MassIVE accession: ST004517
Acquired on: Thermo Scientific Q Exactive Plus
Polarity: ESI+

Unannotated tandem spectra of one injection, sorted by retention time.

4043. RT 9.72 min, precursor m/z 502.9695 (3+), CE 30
117.091	15
124.081	10
129.055	7
131.070	19
133.086	100
134.089	7
146.094	7
147.066	10
155.099	9
175.097	9
177.112	49
191.092	8
199.125	17
221.139	27
243.152	10
251.665	7
485.335	9
491.291	7

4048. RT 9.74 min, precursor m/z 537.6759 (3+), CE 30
124.081	11
131.070	7
133.086	100
146.094	7
155.099	11
177.112	47
199.126	19
207.639	7
221.139	29
229.652	13
243.152	15
251.665	12
265.165	7
273.678	10
526.327	8
526.662	8
532.001	9
532.336	8

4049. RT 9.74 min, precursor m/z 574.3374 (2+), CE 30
80.055	16
87.044	23
89.060	100
102.068	15
117.091	5
124.081	9
131.070	5
133.086	72
146.094	5
155.099	11
177.112	36
199.125	18
205.107	5
221.139	19
243.152	8
283.175	4

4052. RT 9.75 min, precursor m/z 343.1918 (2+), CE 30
88.023	9
89.060	52
97.422	15
97.429	7
110.036	100
110.538	15
133.086	16
193.050	28
195.122	26
207.094	9
229.107	81
229.609	21
237.076	33
281.102	43
325.128	42
326.165	11
369.153	23
413.181	11

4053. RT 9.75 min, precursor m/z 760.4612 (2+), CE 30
117.091	8
124.081	7
131.070	14
133.086	100
147.065	7
175.097	6
177.112	32
191.092	7
221.138	14
229.651	10
235.118	6
243.152	6
251.665	9
273.678	7
751.948	35
752.451	23
752.953	6
760.462	91

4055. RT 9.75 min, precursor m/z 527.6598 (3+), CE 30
109.057	7
124.081	10
129.054	10
131.070	16
133.086	100
134.089	8
147.065	11
155.099	10
177.112	45
191.091	9
199.126	16
221.138	22
229.652	7
243.152	9
251.665	9
510.308	10
515.982	9
516.315	9

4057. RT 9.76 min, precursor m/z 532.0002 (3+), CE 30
124.081	15
131.070	8
133.086	100
134.089	6
146.094	6
155.099	11
175.097	6
177.112	51
199.125	19
207.639	8
221.139	33
229.652	11
243.152	15
251.665	8
265.164	10
273.678	7
283.175	6
775.487	6

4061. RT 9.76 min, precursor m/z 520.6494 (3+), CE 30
117.091	5
124.081	19
131.070	8
133.086	100
134.089	5
146.094	11
155.099	20
164.104	6
168.107	5
175.097	5
177.112	57
199.125	23
221.139	27
243.151	7
265.166	5
283.176	6
327.202	5

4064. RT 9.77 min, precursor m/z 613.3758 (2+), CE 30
87.044	21
89.060	100
102.068	8
117.091	6
131.070	7
133.086	71
177.112	27
199.126	6
205.107	11
221.139	14
229.652	9
251.665	8
265.662	6
273.678	6
590.868	13
591.366	7
604.865	15
613.380	42

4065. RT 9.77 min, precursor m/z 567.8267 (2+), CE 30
80.055	6
87.044	47
89.060	100
97.425	6
103.039	48
103.076	5
117.055	5
117.091	6
131.070	9
133.086	65
147.065	6
175.097	4
177.112	26
199.125	6
205.106	8
219.086	5
221.139	14
235.118	4

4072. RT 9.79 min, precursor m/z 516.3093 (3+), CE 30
109.057	7
117.091	7
124.081	13
129.055	12
131.070	18
133.086	100
146.094	8
147.066	6
153.083	6
155.099	11
175.097	11
177.112	53
199.125	22
221.139	27
229.652	8
243.152	17
265.165	9
283.175	5

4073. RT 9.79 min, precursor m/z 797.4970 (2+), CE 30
117.091	8
124.080	5
131.070	8
133.086	100
134.089	5
175.097	5
177.112	37
199.125	5
207.639	5
221.139	19
229.652	11
243.152	8
251.665	12
273.678	7
788.984	35
789.486	28
789.983	5
797.499	90

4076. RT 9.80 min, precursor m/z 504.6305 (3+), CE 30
109.057	22
117.091	7
124.081	15
129.055	36
131.070	30
133.086	100
134.089	11
146.094	8
153.083	23
155.099	16
164.105	6
175.096	28
177.112	57
180.102	11
191.091	6
199.125	15
221.138	18
243.152	7

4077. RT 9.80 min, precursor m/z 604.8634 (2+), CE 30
87.044	24
89.060	100
102.068	6
117.055	5
117.091	6
124.081	5
131.070	5
133.086	77
177.112	32
180.102	6
199.125	9
205.107	12
207.640	6
221.139	14
229.652	10
243.152	10
243.650	5
251.665	6

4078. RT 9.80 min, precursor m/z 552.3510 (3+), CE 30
117.091	8
124.081	11
131.071	8
133.086	100
155.099	11
177.112	50
199.125	18
207.639	7
221.139	28
229.652	11
243.152	14
251.665	10
265.165	10
273.678	7
541.002	9
541.337	8
546.677	12
547.011	10

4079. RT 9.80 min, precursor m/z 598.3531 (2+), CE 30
87.044	55
89.060	94
103.039	68
117.091	6
131.070	12
133.086	55
147.065	15
177.112	22
191.091	7
205.107	13
221.139	8
243.650	9
265.662	11
287.676	7
575.844	8
580.837	20
581.339	9
598.355	100

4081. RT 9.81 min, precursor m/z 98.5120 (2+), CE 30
55.055	9
57.935	13
67.915	24
67.919	31
70.066	12
72.938	13
75.506	7
79.054	42
81.070	100
87.004	39
90.948	10
97.010	10
113.964	19
116.973	8
120.323	9
131.975	10
182.176	9
190.422	8

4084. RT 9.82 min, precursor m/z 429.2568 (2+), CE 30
67.858	5
73.029	100
87.044	4
89.060	35
133.086	16
177.112	6
205.107	4
384.235	12
392.749	7
406.746	4
429.253	6

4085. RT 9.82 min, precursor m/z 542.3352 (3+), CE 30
124.081	11
129.055	9
131.070	16
133.086	100
147.065	10
175.097	9
177.112	46
199.126	13
221.139	22
229.652	7
243.152	8
251.665	10
273.677	8
524.982	13
525.317	8
530.659	10
530.992	9
531.323	9

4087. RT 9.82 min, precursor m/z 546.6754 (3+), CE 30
117.091	6
124.081	11
131.070	7
133.086	100
146.094	7
155.099	9
175.097	6
177.112	49
199.125	18
207.639	7
221.139	31
229.652	10
243.152	13
251.665	8
265.165	10
273.678	6
283.175	6
797.499	6

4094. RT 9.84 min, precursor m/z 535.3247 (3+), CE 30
117.091	6
124.081	19
131.070	6
133.086	100
134.089	5
146.094	10
155.099	23
164.104	9
168.107	4
175.096	5
177.112	70
177.614	4
199.125	29
199.627	5
221.139	30
243.152	11
265.165	4
283.175	6

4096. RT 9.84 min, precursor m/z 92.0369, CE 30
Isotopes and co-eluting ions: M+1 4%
52.019	100
52.911	32
89.002	96

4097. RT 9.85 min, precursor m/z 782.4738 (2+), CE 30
117.091	7
124.081	6
131.070	11
133.086	77
147.065	7
175.096	7
177.112	25
193.049	11
221.139	11
229.652	6
235.118	5
237.076	17
251.665	6
258.654	6
273.678	5
773.961	26
774.461	20
782.475	100

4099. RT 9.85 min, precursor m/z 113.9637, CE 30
61.403	12
68.066	100
79.118	12
97.425	49

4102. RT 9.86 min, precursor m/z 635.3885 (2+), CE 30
89.060	100
102.068	8
117.091	8
124.081	6
131.070	6
133.086	75
177.112	32
205.107	8
221.139	12
229.651	5
251.665	8
265.164	5
273.678	5
612.879	11
613.384	5
626.879	15
627.377	7
635.393	40

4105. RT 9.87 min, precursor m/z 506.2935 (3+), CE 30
109.057	7
124.081	9
129.054	10
131.070	22
133.086	100
146.094	11
147.065	14
155.099	9
168.107	8
175.096	10
177.112	39
180.102	17
191.091	11
199.126	17
221.139	21
228.129	7
235.117	11
243.151	6

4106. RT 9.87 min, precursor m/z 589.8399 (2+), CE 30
87.044	48
89.060	100
97.427	6
102.068	6
103.039	45
117.055	5
117.091	6
131.070	11
133.086	61
147.065	5
175.097	5
177.112	29
199.125	6
205.107	7
219.087	6
221.139	14
229.652	7
243.152	6

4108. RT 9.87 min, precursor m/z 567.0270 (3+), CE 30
124.081	10
131.070	7
133.086	100
146.094	7
155.099	11
177.112	50
199.125	15
207.639	7
221.139	25
229.652	12
243.152	14
251.665	10
265.165	10
273.678	11
555.673	7
556.015	8
561.352	14
561.684	11

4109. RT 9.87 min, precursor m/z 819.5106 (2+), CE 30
117.091	8
124.081	7
131.070	10
133.086	100
134.089	6
155.099	5
175.097	6
177.112	38
199.126	7
221.139	17
229.652	11
243.152	6
251.665	11
273.678	8
810.999	35
811.499	26
811.997	12
819.511	89

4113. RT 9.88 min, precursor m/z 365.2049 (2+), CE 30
67.869	14
88.023	13
89.060	49
110.036	100
110.538	11
133.086	19
149.024	7
193.050	21
195.123	12
229.107	29
237.076	15
251.120	52
251.622	8
281.102	27
325.129	34
348.178	25
348.679	7
369.155	22

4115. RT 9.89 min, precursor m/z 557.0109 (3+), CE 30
124.081	14
129.054	8
131.070	15
133.086	100
147.065	10
155.099	9
175.097	9
177.112	40
199.125	17
221.139	20
229.651	6
243.152	9
251.665	7
265.163	7
539.655	8
545.334	11
545.664	11
545.998	6

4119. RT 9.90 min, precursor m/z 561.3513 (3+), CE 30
117.091	5
124.081	13
131.070	7
133.086	100
134.089	5
146.094	9
155.099	10
177.112	57
199.125	20
207.638	9
221.139	32
221.641	5
229.652	13
243.152	15
251.665	11
265.164	11
273.678	6
283.175	6

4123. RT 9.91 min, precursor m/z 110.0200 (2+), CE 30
51.194	10
60.297	8
61.103	8
61.597	8
62.815	9
67.771	100
97.421	24
97.428	27
116.854	9
214.864	10

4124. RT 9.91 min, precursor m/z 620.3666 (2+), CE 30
87.044	55
89.060	100
103.039	70
103.075	8
117.055	10
117.091	8
131.070	12
133.086	72
147.065	11
177.112	28
191.091	8
205.108	14
221.138	10
243.650	13
597.858	8
602.847	13
611.857	10
620.368	90

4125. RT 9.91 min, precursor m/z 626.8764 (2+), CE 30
87.044	25
89.060	100
102.068	8
117.055	6
117.091	8
131.070	6
133.086	72
161.081	5
177.112	31
199.126	9
205.107	15
207.639	6
221.139	18
229.652	7
243.152	7
243.650	7
251.665	5
265.662	4

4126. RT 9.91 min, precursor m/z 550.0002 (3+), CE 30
117.091	6
124.081	19
131.070	8
133.086	100
134.089	5
146.094	9
155.099	21
164.104	7
168.107	7
175.097	4
177.112	60
177.614	4
199.125	27
221.139	28
221.641	4
243.152	7
265.164	5
283.176	7

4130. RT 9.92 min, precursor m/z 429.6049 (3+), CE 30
89.060	100
102.068	17
117.055	9
124.081	11
131.070	6
133.086	99
146.094	7
155.099	11
164.105	6
177.112	44
199.126	15
205.108	11
207.638	7
221.139	20
243.152	9
408.922	8
409.255	6
635.394	9

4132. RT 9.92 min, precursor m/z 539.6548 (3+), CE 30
117.091	7
124.081	15
129.055	21
131.070	23
133.086	100
146.094	9
153.083	9
155.099	16
164.105	5
168.107	6
175.097	16
177.112	49
197.109	6
199.126	23
219.123	6
221.139	31
243.151	10
265.165	7

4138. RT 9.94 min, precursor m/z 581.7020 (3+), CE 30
124.081	12
131.070	7
133.086	100
155.099	11
177.112	49
199.125	18
207.639	8
221.139	33
229.652	14
243.152	15
251.665	16
265.165	11
273.678	10
570.354	9
570.687	7
576.029	19
576.363	16
576.697	7

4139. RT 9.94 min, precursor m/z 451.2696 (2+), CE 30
73.029	100
87.044	5
89.060	31
110.071	11
133.086	18
156.077	5
177.112	7
205.107	5
406.248	9
406.306	4
406.750	4
414.762	7
451.274	9

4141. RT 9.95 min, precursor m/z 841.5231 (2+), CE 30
117.091	11
124.080	5
131.070	9
133.086	100
175.096	7
177.112	42
221.139	18
229.652	13
243.152	5
251.664	9
273.678	10
283.175	5
833.012	33
833.514	39
834.010	13
841.525	95
1224.749	5
1357.831	6

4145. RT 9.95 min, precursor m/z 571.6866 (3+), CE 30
124.081	10
129.055	13
131.070	15
133.086	100
147.065	13
175.097	9
177.112	49
191.091	10
199.125	13
221.139	24
229.652	9
243.152	11
251.664	9
265.165	8
554.668	8
560.008	13
560.341	14
560.675	9

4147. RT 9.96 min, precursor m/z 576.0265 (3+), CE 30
124.081	12
131.070	7
133.086	100
134.089	5
146.094	6
155.099	12
175.096	5
177.112	53
199.125	16
207.639	7
221.139	31
229.652	11
243.152	16
251.665	11
265.165	10
270.840	4
273.678	6
283.176	7

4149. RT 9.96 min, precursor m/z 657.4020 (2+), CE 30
102.068	11
117.091	12
124.081	8
131.070	8
133.086	100
177.112	42
205.107	21
221.139	16
229.652	14
243.650	11
251.665	8
265.662	9
273.678	8
634.894	18
635.394	10
648.891	33
649.392	18
657.405	97

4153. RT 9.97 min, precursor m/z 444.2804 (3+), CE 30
102.068	19
117.091	7
124.081	9
133.086	100
155.099	11
177.112	51
193.050	10
199.126	17
205.107	12
221.139	27
221.640	8
229.652	9
243.152	14
243.651	11
251.665	7
265.664	7
423.600	10
423.932	9

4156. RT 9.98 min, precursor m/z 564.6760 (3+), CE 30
117.091	6
124.081	18
131.070	7
133.086	100
134.089	4
146.094	11
155.099	21
164.105	7
168.107	7
175.097	6
177.112	60
199.125	30
199.627	5
221.139	29
221.641	4
243.152	9
265.165	5
283.175	7

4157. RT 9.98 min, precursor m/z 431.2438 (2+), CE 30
73.029	4
87.044	6
89.060	43
133.086	24
149.023	32
177.112	9
193.050	100
194.053	10
237.076	38
281.102	5
635.384	6
652.413	9

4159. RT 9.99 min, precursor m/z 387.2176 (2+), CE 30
88.023	14
89.060	44
110.036	100
110.538	9
133.086	16
176.075	7
193.049	16
195.123	9
237.075	14
251.120	13
273.133	49
273.635	11
281.102	21
295.146	13
325.128	19
369.155	19
370.194	12
413.179	7

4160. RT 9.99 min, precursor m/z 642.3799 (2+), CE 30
89.060	71
97.426	10
103.039	58
117.055	6
117.091	8
131.070	10
133.086	55
147.065	14
177.112	17
191.091	8
205.107	10
221.138	7
619.871	9
624.862	11
625.363	6
633.868	9
634.369	6
642.381	100

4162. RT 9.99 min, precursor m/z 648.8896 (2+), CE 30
102.067	9
117.055	7
117.091	10
124.081	5
131.070	9
133.086	100
175.097	5
177.112	38
199.125	11
205.107	19
207.639	6
221.139	21
229.652	14
243.152	10
243.650	8
251.666	7
265.663	7
283.174	5

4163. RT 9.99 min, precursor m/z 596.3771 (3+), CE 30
124.081	11
133.086	100
146.094	8
155.099	8
177.112	50
199.125	18
207.639	8
221.139	31
229.652	14
243.151	13
251.664	12
265.165	10
273.678	8
346.185	8
471.268	13
585.027	9
590.702	15
591.036	12

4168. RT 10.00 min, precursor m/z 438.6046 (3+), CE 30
102.068	20
117.055	5
117.091	8
124.081	13
131.071	7
133.086	100
134.090	6
146.094	8
155.099	14
168.107	5
175.096	5
177.112	52
199.125	21
205.107	10
221.138	27
243.152	10
265.164	9
283.175	6

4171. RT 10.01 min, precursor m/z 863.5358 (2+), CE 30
131.070	9
133.086	100
134.089	6
175.096	7
177.112	41
199.125	6
207.639	6
221.138	15
229.652	10
243.152	7
251.664	11
273.679	11
855.026	40
855.527	35
856.028	7
863.539	91
1224.743	6
1356.817	5

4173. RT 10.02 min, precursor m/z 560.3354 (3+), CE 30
117.091	7
124.081	16
129.055	8
131.070	14
133.086	100
134.089	5
146.094	8
147.065	7
155.099	12
175.096	8
177.112	51
199.125	23
221.139	29
229.652	6
235.118	6
243.152	13
265.165	7
283.175	6

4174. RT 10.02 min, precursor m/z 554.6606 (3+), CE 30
117.091	6
124.081	20
129.055	8
131.070	14
133.086	100
146.094	11
147.065	5
155.099	16
168.107	10
175.097	9
177.112	57
199.125	23
206.115	5
219.124	5
221.139	27
228.128	5
243.152	8
283.176	7

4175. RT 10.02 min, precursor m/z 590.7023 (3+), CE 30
124.081	11
131.070	7
133.086	100
134.089	6
146.094	5
155.099	9
175.096	6
177.112	47
199.126	16
207.639	7
221.139	30
221.641	6
229.652	11
243.152	14
251.665	12
265.165	8
273.678	8
283.175	7

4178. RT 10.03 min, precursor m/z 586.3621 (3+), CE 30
124.081	12
129.054	11
131.070	12
133.086	100
147.065	15
155.099	9
175.097	10
177.112	48
199.126	13
221.139	23
229.652	10
243.152	9
251.665	11
569.008	10
574.684	21
575.018	15
580.689	11
586.366	12

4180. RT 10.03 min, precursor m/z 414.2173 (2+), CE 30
73.029	5
87.044	11
88.023	5
89.060	60
110.036	15
133.086	41
149.024	35
177.112	16
193.050	72
194.053	6
237.076	100
238.079	11
281.102	4

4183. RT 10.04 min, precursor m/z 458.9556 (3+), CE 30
97.425	8
102.068	17
117.091	8
124.081	12
131.070	9
133.086	100
155.099	10
177.112	42
199.126	15
205.107	12
221.139	26
237.076	23
243.152	11
243.650	8
265.164	9
438.273	11
438.608	10
679.418	8

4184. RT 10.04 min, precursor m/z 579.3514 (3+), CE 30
124.081	17
131.070	6
133.086	100
134.089	5
146.094	11
155.099	19
164.105	10
168.107	5
175.097	6
177.112	61
177.614	4
199.125	29
199.627	5
221.139	32
221.640	4
243.152	10
265.165	6
283.176	8

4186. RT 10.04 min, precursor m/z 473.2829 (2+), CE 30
67.814	6
73.029	100
87.044	7
89.060	35
133.086	22
177.112	7
205.107	5
428.262	7
436.776	7
473.285	11

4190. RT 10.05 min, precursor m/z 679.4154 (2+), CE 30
102.068	10
117.055	7
117.091	10
131.070	8
133.086	98
177.112	37
205.107	19
221.139	15
229.652	12
243.151	7
243.649	8
251.664	10
265.663	7
273.678	6
656.907	13
670.904	26
671.405	15
679.417	100

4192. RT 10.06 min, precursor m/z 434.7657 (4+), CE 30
124.081	26
131.070	5
133.086	100
134.089	6
146.094	15
155.099	18
164.105	7
168.107	5
177.112	49
177.614	4
178.116	4
199.125	17
221.139	16
243.152	7
283.174	6

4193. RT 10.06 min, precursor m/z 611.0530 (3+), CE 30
133.086	100
155.099	11
177.112	53
180.102	7
199.125	16
207.639	9
221.139	30
229.652	16
243.152	13
251.665	16
265.165	8
273.677	11
303.171	7
605.379	24
605.712	17
606.045	7
611.052	11
775.491	7

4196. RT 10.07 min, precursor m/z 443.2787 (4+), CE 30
124.081	16
131.070	5
133.086	100
134.089	7
146.094	9
155.099	16
164.104	5
177.112	51
193.050	5
199.125	19
221.139	27
221.640	6
229.652	4
237.077	4
243.152	12
265.166	9
283.175	5
327.202	4

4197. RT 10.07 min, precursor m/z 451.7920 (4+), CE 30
133.086	100
146.094	9
155.099	15
156.077	24
177.112	66
193.049	16
199.125	33
221.139	43
229.652	12
243.152	17
243.652	9
251.664	11
265.165	18
270.840	8
283.175	9
285.515	9
406.307	27
591.365	8

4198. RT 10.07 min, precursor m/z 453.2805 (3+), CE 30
102.068	11
110.036	5
124.081	8
133.086	69
149.023	28
155.099	6
177.112	30
193.050	100
194.053	10
199.125	13
205.107	5
221.139	16
237.076	65
238.079	8
243.152	6
635.387	6
652.410	10
696.438	9

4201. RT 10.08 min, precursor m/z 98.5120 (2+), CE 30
53.039	10
53.363	6
55.055	15
57.034	8
57.740	7
57.936	9
58.904	6
63.259	6
70.066	7
72.938	12
79.055	49
81.070	100
87.004	13
96.009	7
97.010	11
98.512	6
113.964	19
131.975	11

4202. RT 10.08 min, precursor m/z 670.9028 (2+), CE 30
102.068	8
117.055	8
117.091	14
131.070	8
133.086	100
177.112	43
199.126	11
205.107	19
207.638	8
221.139	24
221.638	6
229.652	10
243.152	9
243.650	10
249.134	7
251.665	11
265.165	7
265.663	8

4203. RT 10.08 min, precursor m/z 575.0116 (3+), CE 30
124.081	14
129.055	8
131.070	15
133.086	100
134.090	6
146.094	8
147.065	8
155.099	10
175.097	8
177.112	50
191.092	6
199.125	16
221.139	26
229.652	5
235.118	6
243.152	11
265.165	7
283.176	6

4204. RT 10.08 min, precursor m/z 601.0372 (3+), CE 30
124.081	13
129.055	9
131.070	14
133.086	100
147.065	13
155.099	8
175.097	10
177.112	49
199.125	12
221.139	21
229.652	9
243.152	10
251.665	11
273.678	8
589.360	28
589.693	18
590.027	11
601.039	15

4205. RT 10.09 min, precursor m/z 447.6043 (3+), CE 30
102.068	27
124.081	17
131.070	7
133.086	100
134.089	6
146.094	11
155.099	15
164.104	7
175.096	6
177.112	56
199.125	23
199.628	6
205.108	6
221.139	26
221.640	5
243.152	11
265.166	6
283.177	8

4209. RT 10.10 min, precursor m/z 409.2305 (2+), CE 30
88.023	13
89.060	37
110.036	100
110.538	11
133.086	14
149.023	6
193.050	13
237.076	11
273.133	10
281.102	16
295.147	36
295.648	9
303.660	8
317.160	17
325.129	13
369.155	13
392.204	10
413.180	7

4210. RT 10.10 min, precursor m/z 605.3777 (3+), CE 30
131.070	7
133.086	100
146.094	7
155.099	11
175.097	6
177.112	58
199.125	19
207.639	7
221.139	34
229.652	11
243.152	16
251.665	12
265.165	10
270.840	5
273.678	8
283.176	7
327.202	5
353.218	5
